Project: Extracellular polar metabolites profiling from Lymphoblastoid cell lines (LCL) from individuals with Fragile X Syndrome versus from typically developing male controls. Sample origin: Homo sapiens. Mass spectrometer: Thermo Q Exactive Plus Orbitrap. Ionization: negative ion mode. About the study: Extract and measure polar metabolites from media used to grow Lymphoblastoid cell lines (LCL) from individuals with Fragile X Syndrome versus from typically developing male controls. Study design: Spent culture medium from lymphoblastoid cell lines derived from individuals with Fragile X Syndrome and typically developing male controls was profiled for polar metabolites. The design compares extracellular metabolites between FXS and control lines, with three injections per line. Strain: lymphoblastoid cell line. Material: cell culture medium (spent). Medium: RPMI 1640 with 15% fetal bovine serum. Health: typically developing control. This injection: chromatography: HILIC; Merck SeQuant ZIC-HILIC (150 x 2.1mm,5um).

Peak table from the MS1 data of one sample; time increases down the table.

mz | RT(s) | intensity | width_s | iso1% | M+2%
293.143 | 118 | 5.6e4 | 9 | - | -
307.145 | 119 | 3.2e5 | 6 | 15 | 17
301.217 | 119 | 3.0e5 | 7 | 22 | -
269.131 | 119 | 2.4e5 | 7 | - | -
249.078 | 119 | 2.3e5 | 7 | 27 | -
251.202 | 119 | 2.2e5 | 7 | - | -
189.104 | 119 | 1.4e5 | 7 | - | -
146.046 | 119 | 1.0e5 | 30 | - | -
293.212 | 119 | 1.0e5 | 7 | - | -
217.073 | 119 | 8.9e4 | 96 | - | -
137.054 | 119 | 7.5e4 | 17 | - | -
239.130 | 119 | 6.2e4 | 16 | - | -
207.088 | 119 | 6.1e4 | 46 | - | -
343.228 | 119 | 5.8e4 | 7 | - | -
167.057 | 119 | 5.5e4 | 6 | - | -
122.054 | 119 | 5.5e4 | 17 | - | -
319.264 | 119 | 5.5e4 | 7 | - | -
122.024 | 119 | 5.1e4 | 12 | - | -
277.217 | 119 | 3.0e5 | 7 | 26 | -
482.176 | 119 | 2.1e5 | 8 | 37 | -
299.259 | 119 | 1.9e5 | 10 | 30 | -
319.228 | 119 | 1.8e5 | 7 | 22 | -
295.228 | 119 | 1.5e5 | 9 | - | -
291.124 | 119 | 9.1e4 | 9 | 50 | -
399.221 | 119 | 8.8e4 | 9 | - | -
286.215 | 119 | 8.7e4 | 6 | - | -
239.201 | 119 | 7.6e4 | 9 | - | -
379.216 | 119 | 7.3e4 | 9 | - | -
359.223 | 119 | 5.6e4 | 9 | - | -
337.239 | 119 | 5.4e4 | 10 | - | -
391.225 | 119 | 5.1e4 | 9 | - | -
249.186 | 120 | 3.3e5 | 7 | 16 | -
268.068 | 120 | 2.0e5 | 7 | - | -
223.028 | 120 | 1.5e5 | 13 | - | -
297.047 | 120 | 1.0e5 | 11 | - | -
313.238 | 120 | 8.8e4 | 14 | - | -
187.098 | 120 | 8.4e4 | 12 | - | -
190.061 | 120 | 7.8e4 | 7 | - | -
821.577 | 120 | 7.4e4 | 10 | - | -
170.071 | 120 | 6.4e4 | 13 | - | -
251.096 | 120 | 6.1e4 | 8 | - | -
121.003 | 120 | 6.0e4 | 6 | - | -
388.155 | 120 | 5.7e4 | 9 | - | -
242.069 | 120 | 5.5e4 | 22 | - | -
297.244 | 121 | 3.9e5 | 10 | 18 | -
277.145 | 121 | 2.5e5 | 7 | 16 | -
225.186 | 121 | 2.4e5 | 7 | 15 | -
497.168 | 121 | 1.8e5 | 9 | - | -
280.622 | 121 | 1.1e5 | 7 | - | -
313.079 | 121 | 7.7e4 | 10 | - | -
243.196 | 121 | 5.7e4 | 9 | - | -
374.245 | 122 | 3.1e5 | 7 | 22 | -
269.212 | 122 | 2.6e5 | 10 | 19 | -
221.154 | 122 | 7.9e4 | 22 | - | -
195.138 | 122 | 7.8e4 | 6 | - | -
377.200 | 122 | 7.6e4 | 6 | - | -
335.223 | 122 | 6.7e4 | 12 | - | -
197.057 | 122 | 6.7e4 | 12 | - | -
223.170 | 122 | 6.4e4 | 6 | - | -
136.998 | 122 | 6.2e4 | 23 | - | -
245.115 | 122 | 5.3e4 | 12 | - | -
256.084 | 122 | 4.7e4 | 10 | - | -
351.127 | 122 | 1.3e5 | 7 | - | -
229.054 | 123 | 3.6e5 | 6 | 9 | -
241.072 | 123 | 3.1e5 | 9 | 28 | -
321.074 | 123 | 2.0e5 | 7 | 16 | -
213.185 | 123 | 2.0e5 | 12 | - | -
239.059 | 123 | 1.9e5 | 10 | - | -
215.038 | 123 | 1.6e5 | 7 | - | -
820.572 | 123 | 1.2e5 | 13 | - | -
249.083 | 123 | 9.7e4 | 7 | - | -
247.072 | 123 | 8.9e4 | 11 | - | -
233.154 | 123 | 7.9e4 | 14 | - | -
294.179 | 123 | 6.9e4 | 10 | - | -
235.170 | 123 | 5.7e4 | 10 | - | -
495.182 | 123 | 5.3e4 | 4 | - | -
293.645 | 123 | 2.5e5 | 9 | 36 | -
205.159 | 125 | 4.5e5 | 13 | 16 | -
197.154 | 125 | 8.8e4 | 6 | - | -
311.223 | 125 | 5.0e4 | 14 | - | -
281.060 | 125 | 3.4e5 | 8 | 29 | -
482.295 | 125 | 2.3e5 | 9 | 29 | -
269.140 | 125 | 1.6e5 | 8 | - | -
294.653 | 125 | 6.4e4 | 9 | - | -
255.631 | 125 | 6.0e4 | 9 | - | -
185.154 | 126 | 2.9e5 | 10 | - | -
315.254 | 126 | 2.3e5 | 8 | 21 | -
763.561 | 126 | 1.9e5 | 13 | 50 | -
329.170 | 126 | 1.0e5 | 13 | 34 | -
413.201 | 126 | 9.0e4 | 7 | - | -
234.064 | 126 | 7.9e4 | 10 | 45 | -
175.088 | 126 | 7.7e4 | 6 | - | -
213.022 | 126 | 6.6e4 | 6 | - | -
231.033 | 126 | 5.4e4 | 7 | - | -
285.207 | 126 | 5.3e4 | 17 | - | -
274.048 | 126 | 5.1e4 | 7 | - | -
616.472 | 126 | 9.2e4 | 12 | 34 | -
483.252 | 128 | 1.7e5 | 10 | 30 | -
151.039 | 128 | 1.2e5 | 9 | - | -
320.603 | 128 | 1.1e5 | 21 | - | -
279.630 | 128 | 9.2e4 | 9 | - | -
211.133 | 128 | 9.2e4 | 9 | - | -
485.268 | 128 | 9.2e4 | 12 | 39 | -
219.175 | 128 | 8.8e4 | 22 | - | -
178.073 | 128 | 8.2e4 | 11 | - | -
174.041 | 128 | 6.8e4 | 9 | - | -
183.138 | 128 | 6.8e4 | 6 | - | -
96.044 | 128 | 6.4e4 | 7 | - | -
93.027 | 128 | 5.5e4 | 9 | - | -
207.138 | 128 | 5.0e4 | 7 | - | -
215.068 | 128 | 4.9e4 | 6 | - | -
134.912 | 128 | 4.9e4 | 7 | - | -
481.236 | 128 | 1.6e5 | 7 | 33 | -
501.217 | 128 | 1.1e5 | 7 | 23 | -
365.118 | 128 | 7.8e4 | 9 | - | -
483.170 | 129 | 3.0e5 | 7 | 25 | -
201.022 | 129 | 2.3e5 | 7 | - | -
253.144 | 129 | 1.2e5 | 7 | - | -
73.016 | 129 | 7.0e4 | 6 | - | -
371.059 | 129 | 5.9e4 | 7 | 29 | -
313.120 | 129 | 5.5e4 | 7 | - | -
579.391 | 129 | 1.0e5 | 9 | 38 | -
604.329 | 129 | 8.3e4 | 10 | 35 | -
459.253 | 130 | 1.7e5 | 10 | 28 | -
169.122 | 130 | 1.2e5 | 12 | - | -
185.118 | 130 | 7.6e4 | 24 | - | -
93.044 | 130 | 7.0e4 | 13 | - | -
135.038 | 130 | 6.8e4 | 9 | - | -
76.987 | 130 | 6.6e4 | 7 | - | -
125.071 | 130 | 6.2e4 | 9 | - | -
173.117 | 130 | 5.8e4 | 11 | - | -
280.637 | 130 | 5.8e4 | 6 | - | -
320.102 | 132 | 3.0e5 | 12 | - | -
220.083 | 132 | 1.1e5 | 9 | - | -
199.006 | 132 | 8.8e4 | 11 | - | -
122.054 | 132 | 6.6e4 | 24 | - | -
116.034 | 132 | 6.5e4 | 13 | - | -
121.003 | 132 | 6.5e4 | 9 | - | -
164.057 | 132 | 6.5e4 | 9 | - | -
610.373 | 132 | 5.7e4 | 10 | 37 | -
92.013 | 132 | 5.6e4 | 6 | - | -
120.032 | 132 | 5.4e4 | 6 | - | -
126.030 | 132 | 5.1e4 | 9 | - | -
272.124 | 132 | 2.3e5 | 9 | 38 | -
433.236 | 132 | 2.0e5 | 9 | 24 | -
496.275 | 132 | 6.3e4 | 10 | - | -
165.040 | 133 | 3.9e5 | 9 | - | -
396.087 | 133 | 3.7e5 | 7 | 14 | -
117.033 | 133 | 3.7e5 | 9 | - | -
158.060 | 133 | 1.8e5 | 9 | - | -
418.069 | 133 | 1.6e5 | 7 | 22 | -
417.074 | 133 | 1.1e5 | 7 | - | -
123.030 | 133 | 1.0e5 | 9 | - | -
522.357 | 133 | 9.8e4 | 11 | - | -
421.237 | 133 | 8.3e4 | 9 | 24 | -
432.311 | 133 | 7.4e4 | 11 | 42 | -
329.234 | 133 | 7.3e4 | 14 | - | -
214.109 | 133 | 7.1e4 | 7 | - | -
568.362 | 133 | 6.8e4 | 11 | - | -
180.041 | 133 | 6.6e4 | 10 | - | -
445.296 | 133 | 5.7e4 | 9 | - | -
296.082 | 133 | 5.0e4 | 6 | - | -
492.310 | 133 | 5.0e4 | 11 | - | -
407.221 | 134 | 4.0e5 | 9 | 22 | -
463.283 | 134 | 1.4e5 | 9 | 30 | -
355.074 | 134 | 1.3e5 | 7 | 20 | -
273.132 | 135 | 3.3e5 | 7 | 26 | -
171.059 | 135 | 2.1e5 | 9 | - | -
193.048 | 135 | 1.5e5 | 9 | - | -
114.037 | 135 | 1.4e5 | 10 | - | -
389.027 | 135 | 1.1e5 | 5 | - | -
174.055 | 135 | 8.1e4 | 7 | - | -
189.089 | 135 | 6.0e4 | 13 | - | -
316.097 | 135 | 5.4e4 | 6 | - | -
139.014 | 135 | 5.3e4 | 14 | - | -
349.087 | 135 | 5.1e4 | 4 | - | -
287.612 | 135 | 4.8e4 | 9 | - | -
461.268 | 135 | 5.4e4 | 10 | - | -
689.172 | 135 | 5.4e4 | 6 | - | -
508.341 | 135 | 4.9e4 | 11 | - | -
333.593 | 136 | 4.5e5 | 7 | - | -
277.018 | 136 | 1.8e5 | 6 | 12 | -
570.342 | 136 | 1.7e5 | 9 | 34 | -
474.134 | 136 | 1.2e5 | 7 | 27 | -
480.310 | 136 | 7.5e4 | 13 | - | -
423.252 | 136 | 7.4e4 | 11 | - | -
236.038 | 136 | 7.1e4 | 8 | - | -
152.995 | 136 | 6.3e4 | 7 | - | -
149.082 | 136 | 6.2e4 | 11 | - | -
492.127 | 136 | 6.2e4 | 10 | - | -
288.620 | 136 | 5.6e4 | 9 | - | -
468.250 | 136 | 5.4e4 | 11 | - | -
162.892 | 136 | 4.8e4 | 6 | - | -
494.326 | 136 | 1.6e5 | 10 | 26 | -
393.241 | 136 | 4.8e4 | 11 | - | -
155.107 | 138 | 1.5e5 | 16 | - | -
395.220 | 138 | 7.0e4 | 13 | - | -
288.255 | 138 | 6.9e4 | 9 | - | -
540.331 | 138 | 1.6e5 | 9 | 26 | -
381.205 | 138 | 1.2e5 | 11 | 18 | -
407.038 | 138 | 9.7e4 | 6 | 23 | -
464.277 | 138 | 6.3e4 | 9 | 19 | -
351.033 | 139 | 2.0e5 | 7 | 21 | -
163.075 | 139 | 1.4e5 | 7 | - | -
107.049 | 139 | 1.4e5 | 7 | - | -
554.310 | 139 | 1.1e5 | 7 | 34 | -
305.097 | 139 | 7.7e4 | 9 | - | -
78.958 | 139 | 6.8e4 | 11 | - | -
311.223 | 139 | 5.8e4 | 9 | - | -
281.060 | 139 | 2.1e5 | 7 | 29 | -
329.650 | 139 | 5.9e4 | 7 | - | -
615.232 | 140 | 3.3e5 | 6 | 36 | -
542.311 | 140 | 8.4e4 | 9 | 33 | -
115.919 | 140 | 6.3e4 | 12 | - | -
542.347 | 140 | 5.2e4 | 10 | - | -
233.093 | 141 | 2.7e5 | 7 | 10 | -
329.094 | 141 | 1.7e5 | 7 | 22 | -
392.090 | 141 | 9.6e4 | 7 | 15 | -
734.148 | 142 | 1.2e5 | 7 | - | -
528.295 | 142 | 9.7e4 | 9 | - | -
112.050 | 142 | 4.7e4 | 14 | - | -
363.048 | 142 | 1.1e5 | 7 | 17 | -
226.018 | 143 | 1.4e5 | 7 | - | -
121.059 | 143 | 8.6e4 | 9 | - | -
106.043 | 143 | 7.5e4 | 10 | - | -
214.109 | 143 | 6.7e4 | 13 | - | -
131.060 | 143 | 6.6e4 | 6 | - | -
331.130 | 143 | 6.0e4 | 6 | - | -
736.144 | 143 | 6.0e4 | 6 | - | -
124.059 | 143 | 5.9e4 | 6 | - | -
197.057 | 143 | 5.9e4 | 12 | - | -
164.057 | 143 | 5.8e4 | 6 | - | -
340.143 | 143 | 5.7e4 | 9 | - | -
319.076 | 143 | 5.6e4 | 7 | - | -
195.067 | 143 | 5.6e4 | 14 | - | -
192.088 | 143 | 5.3e4 | 9 | - | -
219.088 | 143 | 5.1e4 | 7 | - | -
99.924 | 143 | 5.1e4 | 7 | - | -
229.941 | 143 | 4.7e4 | 9 | - | -
328.213 | 144 | 6.0e4 | 6 | - | -
391.286 | 145 | 2.2e5 | 7 | 25 | -
159.102 | 145 | 9.9e4 | 13 | - | -
725.385 | 145 | 9.3e4 | 9 | 59 | -
141.066 | 145 | 7.2e4 | 49 | - | -
118.926 | 145 | 6.0e4 | 9 | - | -
102.055 | 145 | 6.0e4 | 10 | - | -
351.077 | 145 | 5.7e4 | 7 | - | -
199.081 | 145 | 5.3e4 | 7 | - | -
362.189 | 145 | 1.9e5 | 9 | 43 | -
430.144 | 145 | 1.4e5 | 7 | 23 | -
146.965 | 146 | 2.4e5 | 10 | - | -
171.102 | 146 | 2.1e5 | 25 | - | -
207.012 | 146 | 1.3e5 | 7 | - | -
142.099 | 146 | 9.7e4 | 6 | - | -
119.035 | 146 | 9.3e4 | 12 | - | -
173.117 | 146 | 7.9e4 | 10 | - | -
145.086 | 146 | 7.8e4 | 7 | - | -
93.044 | 146 | 7.2e4 | 7 | - | -
96.044 | 146 | 6.7e4 | 16 | - | -
449.327 | 146 | 5.7e4 | 10 | - | -
347.244 | 146 | 1.4e5 | 7 | 21 | -
76.003 | 148 | 2.9e5 | 16 | - | -
94.003 | 148 | 2.8e5 | 10 | - | -
298.941 | 148 | 1.6e5 | 6 | - | -
115.014 | 148 | 1.4e5 | 9 | - | -
137.046 | 148 | 1.2e5 | 26 | - | -
100.998 | 148 | 1.2e5 | 40 | - | -
108.044 | 148 | 1.1e5 | 10 | - | -
117.045 | 148 | 1.0e5 | 12 | - | -
154.061 | 148 | 8.9e4 | 9 | - | -
263.628 | 148 | 8.5e4 | 6 | - | -
84.019 | 148 | 8.4e4 | 26 | - | -
146.046 | 148 | 8.1e4 | 17 | - | -
178.072 | 148 | 8.0e4 | 9 | - | -
73.016 | 148 | 7.9e4 | 48 | - | -
160.070 | 148 | 7.8e4 | 46 | - | -
76.987 | 148 | 7.7e4 | 9 | - | -
285.207 | 148 | 7.6e4 | 6 | - | -
126.019 | 148 | 7.4e4 | 26 | - | -
217.084 | 148 | 7.2e4 | 10 | - | -
164.065 | 148 | 7.0e4 | 16 | - | -
141.029 | 148 | 7.0e4 | 29 | - | -
215.068 | 148 | 6.8e4 | 16 | - | -
199.098 | 148 | 6.4e4 | 35 | - | -
151.070 | 148 | 6.3e4 | 24 | - | -
149.071 | 148 | 6.3e4 | 7 | - | -
134.912 | 148 | 6.2e4 | 16 | - | -
168.077 | 148 | 5.8e4 | 7 | - | -
207.088 | 148 | 5.8e4 | 9 | - | -
137.054 | 148 | 5.7e4 | 6 | - | -
216.052 | 148 | 5.2e4 | 6 | - | -
192.077 | 148 | 5.1e4 | 6 | - | -
168.040 | 148 | 5.0e4 | 13 | - | -
163.070 | 148 | 5.0e4 | 7 | - | -
228.160 | 148 | 1.1e5 | 5 | - | -
178.086 | 149 | 2.5e5 | 7 | - | -
239.997 | 149 | 1.7e5 | 5 | - | -
141.091 | 149 | 1.1e5 | 20 | - | -
149.082 | 149 | 8.7e4 | 10 | - | -
215.057 | 149 | 6.6e4 | 7 | - | -
176.065 | 149 | 4.8e4 | 7 | - | -
279.081 | 149 | 1.5e5 | 5 | 23 | -
283.192 | 149 | 6.5e4 | 7 | - | -
203.558 | 151 | 4.3e5 | 7 | - | -
174.055 | 151 | 3.0e5 | 7 | - | -
263.576 | 151 | 1.4e5 | 6 | - | -
194.044 | 151 | 9.9e4 | 7 | - | -
232.625 | 151 | 7.1e4 | 4 | - | -
219.175 | 151 | 7.0e4 | 55 | - | -
313.119 | 151 | 5.1e4 | 7 | - | -
272.141 | 151 | 4.7e4 | 4 | - | -
429.628 | 151 | 4.7e5 | 5 | 58 | -
236.092 | 151 | 3.2e5 | 4 | 14 | -
350.118 | 151 | 2.0e5 | 6 | 20 | -
236.038 | 151 | 1.7e5 | 4 | - | -
548.148 | 151 | 1.4e5 | 5 | 40 | -
407.130 | 151 | 1.1e5 | 4 | 53 | -
408.123 | 151 | 9.7e4 | 4 | - | -
240.584 | 151 | 9.3e4 | 4 | - | -
273.171 | 151 | 8.1e4 | 6 | - | -
257.176 | 151 | 7.1e4 | 6 | - | -
350.151 | 151 | 6.7e4 | 6 | - | -
482.176 | 151 | 6.6e4 | 4 | - | -
405.159 | 151 | 5.7e4 | 6 | - | -
512.269 | 151 | 5.4e4 | 9 | - | -
364.134 | 151 | 5.4e4 | 4 | - | -
579.229 | 151 | 5.1e4 | 6 | - | -
117.033 | 152 | 4.0e5 | 7 | - | -
149.060 | 152 | 2.8e5 | 6 | - | -
469.144 | 152 | 2.0e5 | 6 | 28 | -
860.265 | 152 | 1.9e5 | 6 | - | -
255.114 | 152 | 1.9e5 | 9 | 23 | -
203.001 | 152 | 1.3e5 | 12 | - | -
135.044 | 152 | 1.1e5 | 19 | - | -
509.146 | 152 | 9.1e4 | 7 | 63 | -
261.134 | 152 | 8.4e4 | 3 | - | -
230.639 | 152 | 8.0e4 | 5 | - | -
273.125 | 152 | 7.9e4 | 4 | - | -
255.631 | 152 | 6.8e4 | 4 | - | -
228.127 | 152 | 5.6e4 | 6 | - | -
339.095 | 152 | 5.3e4 | 4 | - | -
513.155 | 152 | 9.1e4 | 9 | 28 | -
462.286 | 152 | 8.1e4 | 7 | 33 | -
596.679 | 152 | 5.2e4 | 6 | 63 | -
275.104 | 153 | 8.9e4 | 6 | 12 | -
203.083 | 153 | 6.1e4 | 6 | - | -
467.655 | 153 | 5.9e4 | 4 | 51 | -
212.005 | 155 | 1.0e5 | 13 | - | -
100.984 | 155 | 1.0e5 | 129 | - | -
240.871 | 155 | 6.2e4 | 14 | - | -
124.014 | 155 | 6.1e4 | 13 | - | -
127.075 | 155 | 5.9e4 | 20 | - | -
192.077 | 155 | 5.7e4 | 6 | - | -
141.019 | 155 | 5.6e4 | 15 | - | -
450.462 | 155 | 5.0e4 | 4 | - | -
291.992 | 155 | 1.2e5 | 19 | - | -
357.062 | 155 | 8.4e4 | 10 | 16 | -
117.020 | 156 | 2.9e5 | 61 | - | -
214.109 | 156 | 6.4e4 | 10 | - | -
171.011 | 156 | 6.0e4 | 9 | - | -
188.082 | 156 | 5.5e4 | 12 | - | -
162.892 | 156 | 5.3e4 | 15 | - | -
190.061 | 158 | 1.0e5 | 10 | - | -
134.054 | 158 | 7.8e4 | 32 | - | -
175.025 | 158 | 6.9e4 | 12 | - | -
174.041 | 158 | 6.8e4 | 35 | - | -
139.014 | 158 | 6.3e4 | 7 | - | -
201.041 | 158 | 6.1e4 | 32 | - | -
155.045 | 158 | 5.9e4 | 13 | - | -
215.068 | 158 | 5.8e4 | 13 | - | -
244.120 | 158 | 5.6e4 | 10 | - | -
174.030 | 158 | 5.4e4 | 9 | - | -
102.055 | 158 | 5.1e4 | 17 | - | -
186.066 | 158 | 5.0e4 | 6 | - | -
131.060 | 158 | 5.0e4 | 12 | - | -
120.032 | 158 | 4.8e4 | 6 | - | -
265.011 | 159 | 9.6e4 | 12 | - | -
136.998 | 159 | 8.4e4 | 16 | - | -
184.960 | 159 | 8.2e4 | 103 | - | -
138.019 | 159 | 6.2e4 | 29 | - | -
115.002 | 159 | 5.8e4 | 45 | - | -
149.071 | 159 | 4.7e4 | 9 | - | -
150.001 | 161 | 8.3e4 | 12 | - | -
176.071 | 161 | 8.0e4 | 20 | - | -
74.023 | 162 | 3.3e5 | 36 | - | -
131.070 | 162 | 8.8e4 | 38 | - | -
372.063 | 162 | 7.5e4 | 17 | - | -
122.966 | 162 | 6.2e4 | 16 | - | -
92.928 | 162 | 6.2e4 | 25 | - | -
215.057 | 162 | 5.4e4 | 12 | - | -
162.055 | 162 | 5.0e4 | 23 | - | -
164.057 | 162 | 4.7e4 | 6 | - | -
125.023 | 164 | 3.0e5 | 13 | - | -
140.034 | 164 | 1.0e5 | 15 | - | -
277.044 | 164 | 8.1e4 | 26 | - | -
207.088 | 164 | 6.4e4 | 20 | - | -
190.081 | 164 | 5.6e4 | 9 | - | -
124.059 | 164 | 5.4e4 | 13 | - | -
99.007 | 164 | 5.1e4 | 7 | - | -
97.028 | 164 | 4.8e4 | 12 | - | -
